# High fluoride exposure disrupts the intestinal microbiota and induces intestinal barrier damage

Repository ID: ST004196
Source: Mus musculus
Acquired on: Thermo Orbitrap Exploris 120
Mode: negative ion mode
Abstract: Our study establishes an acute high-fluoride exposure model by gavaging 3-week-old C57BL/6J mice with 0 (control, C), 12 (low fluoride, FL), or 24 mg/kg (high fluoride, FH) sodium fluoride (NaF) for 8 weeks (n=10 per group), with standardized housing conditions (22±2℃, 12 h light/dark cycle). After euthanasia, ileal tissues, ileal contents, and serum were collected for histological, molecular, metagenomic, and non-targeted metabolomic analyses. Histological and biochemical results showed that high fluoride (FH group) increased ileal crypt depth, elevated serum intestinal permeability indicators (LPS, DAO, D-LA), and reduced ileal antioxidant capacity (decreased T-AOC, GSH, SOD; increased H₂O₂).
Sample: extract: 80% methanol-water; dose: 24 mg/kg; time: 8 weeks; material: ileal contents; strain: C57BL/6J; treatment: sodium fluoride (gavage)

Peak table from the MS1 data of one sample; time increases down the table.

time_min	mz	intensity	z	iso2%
0.52	702.8827	1.4e6	1	38
0.52	788.8696	1.4e6	-	-
0.52	816.8634	1.3e6	1	44
0.52	603.8802	1.1e6	-	-
0.52	560.9082	1.1e6	1	30
0.52	786.8690	1.1e6	2	-
0.52	588.4038	1.1e6	-	-
0.52	700.8836	1.1e6	-	-
0.52	616.3986	9.6e5	1	-
0.52	958.8389	9.3e5	2	-
0.52	729.3800	9.2e5	-	-
0.52	701.8850	9.2e5	-	-
0.52	815.8648	8.1e5	-	-
0.52	737.3686	7.8e5	-	-
0.52	659.3912	7.7e5	2	-
0.52	358.9431	7.4e5	-	-
0.52	666.8797	6.8e5	2	-
0.52	931.8407	6.1e5	1	-
0.52	540.8977	6.0e5	-	-
0.52	900.8481	5.6e5	2	-
0.52	609.3903	5.3e5	2	-
0.52	601.4021	5.0e5	-	-
0.52	590.4027	4.8e5	-	-
0.52	719.8592	4.7e5	-	-
0.52	786.3690	4.4e5	-	-
0.52	883.8432	4.3e5	1	-
0.52	814.8625	4.3e5	-	-
0.53	614.8984	3.7e6	-	-
0.53	728.8784	2.4e6	-	-
0.53	673.8890	2.3e6	2	-
0.53	602.8789	1.6e6	-	-
0.53	558.9088	1.5e6	-	-
0.53	846.8598	1.1e6	1	-
0.53	860.8347	9.6e5	-	-
0.53	781.3608	9.4e5	2	-
0.53	794.8578	9.1e5	2	-
0.53	842.8588	8.5e5	-	-
0.53	717.3807	8.1e5	-	-
0.53	545.4109	7.5e5	1	-
0.53	690.8640	7.3e5	-	-
